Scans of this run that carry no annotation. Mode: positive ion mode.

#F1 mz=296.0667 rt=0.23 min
104.108	100%
236.992	27%
86.097	21%
296.066	18%
105.112	6%
71.075	4%
106.113	4%
87.100	3%
238.993	3%

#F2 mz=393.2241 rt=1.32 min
230.138	100%
216.125	72%
309.180	34%
357.202	30%
212.129	25%
150.090	22%
198.112	21%
307.164	20%
231.144	17%
339.200	16%
355.184	15%
180.102	13%
86.095	9%
164.105	9%
310.184	8%
358.205	8%
132.103	7%
217.125	7%
231.173	7%
210.112	7%
337.176	7%
240.127	6%
356.191	6%
234.128	6%
128.108	6%
182.121	6%
154.090	6%

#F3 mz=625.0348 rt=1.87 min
622.029	100%
623.031	17%
540.006	10%
477.990	4%
558.017	3%
475.994	2%
455.988	2%
393.971	2%
415.973	1%
413.977	1%
541.009	1%

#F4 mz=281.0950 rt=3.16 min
120.081	100%
132.082	32%
88.023	22%
166.085	14%
149.060	10%
121.084	5%
103.060	5%
131.050	3%

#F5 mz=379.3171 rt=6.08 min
305.295	100%
332.307	36%
379.318	25%
306.300	21%
334.321	16%
333.308	16%
335.325	11%
95.062	10%
149.013	5%
131.003	4%
317.295	4%
122.085	4%
303.278	3%
343.271	3%

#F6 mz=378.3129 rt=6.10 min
305.296	100%
378.310	75%
332.306	59%
334.321	20%
306.297	19%
95.063	9%
333.309	8%
317.295	8%
131.002	7%
335.326	5%
149.012	5%

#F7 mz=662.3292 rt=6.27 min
359.259	100%
622.031	35%
360.262	30%
361.264	8%
220.037	7%
188.091	7%
161.128	5%
109.101	4%
131.086	4%
623.031	4%
129.057	4%

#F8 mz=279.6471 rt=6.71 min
184.074	100%
125.000	67%
240.099	32%
216.979	25%
198.968	25%
104.107	24%
86.098	21%
180.958	18%
190.964	14%
154.942	14%
172.953	13%
136.931	12%
181.027	12%
131.002	9%
118.921	9%
128.985	8%
149.013	8%
162.948	7%
139.031	7%
112.993	7%
146.996	6%
185.078	6%
98.986	6%
257.104	5%
97.969	5%
189.042	5%
166.063	5%
165.010	4%

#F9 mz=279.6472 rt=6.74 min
184.073	100%
125.000	72%
216.979	27%
86.097	26%
104.108	24%
198.968	23%
154.941	22%
240.100	21%
180.957	16%
181.026	16%
136.930	14%
131.001	12%
172.955	11%
166.061	11%
149.013	11%
112.988	10%
139.032	10%
190.962	10%
128.982	9%
110.975	8%
146.999	7%
185.079	7%
98.984	6%
210.970	6%
165.007	5%
147.049	4%
241.105	4%
246.995	4%

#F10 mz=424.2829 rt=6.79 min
252.269	100%
270.279	23%
253.272	15%
350.245	9%
424.284	8%
155.010	6%
271.283	4%
406.267	3%
98.984	3%
254.274	3%
84.082	2%
407.273	2%
351.245	1%

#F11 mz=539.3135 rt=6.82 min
184.073	100%
483.248	82%
104.108	51%
146.981	15%
337.274	15%
484.251	14%
86.098	8%
125.000	6%
473.198	6%
539.312	5%
502.330	5%
526.329	5%
337.206	4%
509.776	3%
258.112	2%
439.225	2%
510.276	2%
338.276	2%
105.110	2%
503.334	2%
502.260	2%
240.098	1%
474.205	1%
164.992	1%
95.086	1%
485.251	1%
212.053	1%
361.273	1%

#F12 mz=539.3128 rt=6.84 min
184.074	100%
483.250	45%
104.108	33%
337.274	11%
146.982	9%
484.252	8%
125.001	7%
86.098	5%
526.332	3%
502.325	3%
539.317	2%
258.109	2%
473.196	2%
439.221	2%
338.274	1%
483.173	1%
337.204	1%
485.256	1%
164.992	1%
105.112	1%

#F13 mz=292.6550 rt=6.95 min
184.074	100%
125.000	62%
240.102	39%
216.980	24%
104.107	22%
146.996	20%
172.952	20%
86.099	19%
154.942	19%
136.931	18%
198.968	17%
180.953	13%
181.024	11%
190.962	11%
185.078	11%
283.123	10%
149.011	9%
210.969	9%
139.030	9%
228.977	8%
128.987	8%
118.923	7%
155.036	7%
110.976	6%
256.099	6%
265.109	6%
247.106	6%

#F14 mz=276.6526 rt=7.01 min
184.073	100%
104.108	37%
198.967	32%
172.952	28%
180.957	22%
216.981	22%
154.941	21%
228.980	18%
162.947	16%
131.002	16%
149.011	16%
139.033	15%
112.989	13%
125.001	11%
210.968	9%
136.933	9%

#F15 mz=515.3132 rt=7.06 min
459.249	100%
184.074	57%
104.108	57%
258.112	32%
313.277	21%
480.344	19%
460.253	15%
146.982	15%
481.348	11%
240.100	9%
124.999	9%
86.098	6%
266.285	5%
259.115	5%
478.328	4%
455.251	4%
105.110	3%
314.277	3%
482.365	2%
181.023	2%
228.979	2%
185.077	2%
357.662	2%
461.258	2%
216.975	2%
456.251	2%
296.946	2%
246.995	2%

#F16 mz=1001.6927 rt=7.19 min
480.346	100%
522.356	95%
523.359	26%
481.349	26%
1001.693	26%
184.074	14%
104.108	13%
482.358	9%
524.362	5%
504.347	4%
483.361	2%
240.101	2%
502.328	1%
494.363	1%
536.372	1%
505.347	1%
185.077	1%
999.665	1%

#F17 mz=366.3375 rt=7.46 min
307.263	100%
308.268	20%
366.339	18%
95.086	8%
109.103	6%
81.071	5%
123.118	4%
334.289	3%
137.135	2%
133.100	2%
69.070	2%
83.087	2%
107.089	2%
309.271	2%
151.148	2%
119.084	2%
149.132	1%
121.102	1%
275.157	1%

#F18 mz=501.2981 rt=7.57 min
461.265	100%
341.305	49%
477.229	28%
495.241	18%
308.945	16%
443.255	14%
462.266	13%
364.970	11%
342.310	9%
195.003	8%
228.979	8%
478.232	7%
120.965	6%
326.955	6%
496.244	5%
246.986	5%
190.963	4%
381.298	4%
382.977	4%
210.968	4%
270.930	3%
290.933	3%
172.954	3%
176.992	3%
154.942	3%
459.222	3%
136.932	3%
439.209	2%

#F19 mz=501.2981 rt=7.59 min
461.265	100%
341.306	48%
477.231	28%
495.239	17%
462.268	16%
308.944	15%
443.255	12%
195.004	11%
342.309	9%
364.972	7%
478.232	7%
326.956	5%
120.967	5%
496.244	4%
210.969	4%
381.298	4%
172.953	4%
246.989	3%
228.978	3%
270.931	3%
190.962	3%
154.942	3%
290.937	3%
136.931	2%
382.981	2%
252.920	2%
459.221	2%
444.258	2%

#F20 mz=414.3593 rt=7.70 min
414.359	100%
85.030	79%
355.283	23%
144.103	14%
356.285	5%
184.070	4%

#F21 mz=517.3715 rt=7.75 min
517.372	100%
184.074	16%
461.264	1%
195.003	1%
104.109	1%
294.314	1%

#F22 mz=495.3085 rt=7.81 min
341.305	100%
155.011	52%
355.322	44%
184.074	36%
342.307	21%
294.318	14%
98.985	13%
104.108	13%
356.322	12%
477.306	7%
267.266	6%
95.089	6%
109.101	6%
324.328	6%
125.002	5%
295.317	5%
478.303	5%
181.027	4%

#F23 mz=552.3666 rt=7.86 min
114.092	100%
341.304	75%
184.073	60%
115.095	13%
342.311	10%
104.108	9%
132.102	8%
550.385	7%
185.072	6%
504.277	5%
270.319	5%
550.632	4%
254.013	4%

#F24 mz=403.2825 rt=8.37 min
298.257	100%
403.281	51%
240.268	35%
264.269	17%
401.285	16%
184.074	14%
299.270	14%
116.016	10%
252.261	9%
281.233	8%
144.011	7%
241.266	7%
384.261	5%
300.272	5%

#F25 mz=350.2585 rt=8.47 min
331.216	100%
313.207	40%
149.012	36%
131.003	28%
167.023	24%
223.050	24%
295.194	22%
112.030	13%
231.147	13%
332.220	12%
314.205	7%
331.160	7%
88.081	7%
239.235	6%
95.085	6%

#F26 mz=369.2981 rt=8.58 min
369.297	100%
311.296	66%
312.296	14%
311.251	5%

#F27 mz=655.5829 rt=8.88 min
339.287	100%
337.272	28%
340.291	27%
338.276	19%
184.074	5%
337.103	5%
622.028	4%

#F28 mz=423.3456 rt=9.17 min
423.346	100%
421.355	14%
184.075	3%
242.283	3%

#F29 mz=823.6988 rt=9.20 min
423.344	100%
184.073	77%
424.350	28%
185.078	6%
765.599	4%
640.598	3%
425.343	3%
764.587	2%
820.592	2%
186.076	2%

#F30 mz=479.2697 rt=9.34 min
85.030	100%
425.364	27%
144.103	18%
337.273	7%
403.368	6%
479.267	5%
445.381	5%
323.331	4%
95.088	3%
97.102	3%
341.304	3%
85.102	3%
71.086	2%
81.072	2%
60.084	2%
305.319	2%
404.370	2%
463.387	2%
109.102	2%

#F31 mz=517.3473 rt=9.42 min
184.074	100%
324.272	49%
517.352	22%
266.285	15%
325.273	11%
120.080	10%
415.341	9%
116.054	7%
185.079	6%
290.284	5%

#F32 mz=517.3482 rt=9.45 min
184.074	100%
324.273	54%
517.348	26%
414.336	16%
325.270	15%
120.082	14%
266.286	11%
206.066	9%
264.264	6%
471.335	5%
166.087	5%
86.096	5%
326.276	5%

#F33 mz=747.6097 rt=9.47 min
184.074	100%
603.535	18%
185.076	11%
604.539	9%
605.542	3%
361.274	3%
744.584	3%
186.078	2%
747.607	2%
337.272	1%

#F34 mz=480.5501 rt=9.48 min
85.030	100%
480.552	46%
425.362	39%
144.103	19%
323.332	4%
337.276	4%
341.342	4%
426.355	3%
109.101	2%
341.308	2%
145.107	2%
123.117	2%
339.296	2%
127.149	2%
137.131	2%
324.284	1%

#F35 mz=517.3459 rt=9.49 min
324.272	100%
517.346	56%
184.073	27%
266.285	21%
325.275	19%
414.338	19%
120.082	15%
166.085	15%
206.062	14%
415.343	8%
326.272	7%
307.242	6%
174.091	5%
267.287	5%
290.284	5%
368.339	4%
500.319	4%
471.337	3%
109.104	3%
264.271	3%
121.098	3%
281.229	3%
95.085	2%
167.090	2%
308.245	2%
133.101	2%
247.242	2%
472.336	2%

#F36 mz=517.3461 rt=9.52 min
324.273	100%
517.346	40%
184.074	40%
120.081	28%
325.274	24%
266.285	21%
414.339	19%
206.065	16%
166.087	14%
415.344	8%
174.091	7%
326.273	7%
307.244	5%
290.286	5%
471.343	4%
368.330	4%
116.051	4%
252.071	4%
267.288	4%
500.317	4%
459.243	3%
185.075	3%
121.084	3%
472.340	2%
95.086	2%
501.322	2%
327.270	2%
220.098	2%

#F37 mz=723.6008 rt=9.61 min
723.600	100%
184.073	53%
339.288	6%
361.277	4%
185.076	3%
720.586	2%
681.482	2%
721.577	2%
561.510	1%

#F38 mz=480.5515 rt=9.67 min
480.549	100%
85.030	25%
425.363	12%
337.274	9%
144.103	7%
380.349	3%
341.318	3%
338.277	3%

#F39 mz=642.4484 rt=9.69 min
337.274	100%
221.191	50%
306.183	26%
338.276	25%
640.407	21%
640.910	11%
222.194	8%
83.086	6%
306.280	5%
380.224	5%
121.102	4%
123.115	4%
97.103	4%
208.211	4%
109.102	3%
147.119	3%
617.911	3%
81.070	3%
69.070	3%
155.011	3%
501.426	3%
167.142	2%
209.205	2%
263.230	2%
617.421	2%
339.280	2%
149.133	2%

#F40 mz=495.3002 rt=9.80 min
495.300	100%
184.076	2%
492.551	1%
270.320	1%
363.200	1%
493.553	1%

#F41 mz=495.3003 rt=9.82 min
495.299	100%
492.554	10%
184.074	7%
85.028	6%
439.377	4%
493.552	3%
493.224	3%
270.318	3%

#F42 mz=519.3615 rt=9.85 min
184.074	100%
326.290	68%
519.362	22%
327.292	16%
268.299	15%
416.353	15%
120.080	10%
206.063	9%
174.090	6%
166.088	6%
502.338	5%
309.259	5%
417.370	5%
270.313	5%
328.287	5%
473.356	3%
280.300	3%
370.354	3%
116.054	3%
269.302	3%
185.075	3%
266.284	2%
283.247	2%
474.361	2%
220.097	2%

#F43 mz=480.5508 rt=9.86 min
480.550	100%
85.029	4%
337.273	4%
341.307	3%
338.274	3%
184.070	3%
124.997	2%
425.355	2%
342.311	2%
339.264	2%

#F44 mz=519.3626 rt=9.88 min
184.073	100%
326.288	28%
519.358	12%
481.282	9%
268.299	9%
347.173	8%
327.289	7%
416.355	6%
120.082	5%
270.315	4%
174.090	4%
206.060	3%
185.078	3%
348.179	3%
502.335	3%
403.232	3%
309.266	3%
517.378	3%
370.349	3%
116.054	2%
328.288	2%
125.000	2%
86.096	2%
404.247	2%
474.348	2%
109.104	2%
291.117	2%

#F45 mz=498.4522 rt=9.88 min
498.451	100%
495.569	84%
85.030	34%
496.572	25%
439.376	14%
495.302	9%
184.072	7%
496.305	6%
144.100	5%

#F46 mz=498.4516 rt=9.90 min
498.450	100%
495.568	96%
85.029	34%
496.573	29%
439.380	13%
144.102	8%
495.307	7%
184.075	7%
86.034	5%
440.386	4%
496.310	3%
337.338	3%

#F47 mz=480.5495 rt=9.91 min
480.551	100%
337.276	8%
382.366	7%
85.029	3%
181.032	2%
425.372	2%
462.430	2%
341.298	2%

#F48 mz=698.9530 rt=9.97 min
184.074	100%
698.951	11%
185.076	3%
125.001	2%
339.291	1%

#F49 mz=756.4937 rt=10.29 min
184.073	100%
756.491	50%
146.982	7%
697.476	6%
185.078	5%
573.484	3%
551.502	3%
698.487	2%
86.097	2%
552.511	2%
574.494	2%
125.000	1%
733.486	1%
184.022	1%
733.993	1%

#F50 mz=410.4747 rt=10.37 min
410.473	100%
184.073	19%
264.270	10%

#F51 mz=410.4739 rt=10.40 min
410.473	100%
184.073	13%
264.272	4%
176.988	2%

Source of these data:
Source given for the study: food metagenome
MS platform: maXis
Study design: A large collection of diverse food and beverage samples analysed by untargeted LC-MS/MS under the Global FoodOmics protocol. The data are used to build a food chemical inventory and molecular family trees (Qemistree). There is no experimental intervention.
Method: dilution 5x
Material: beef heart 7
Data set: GFOP - subsets - Qemistree
Repository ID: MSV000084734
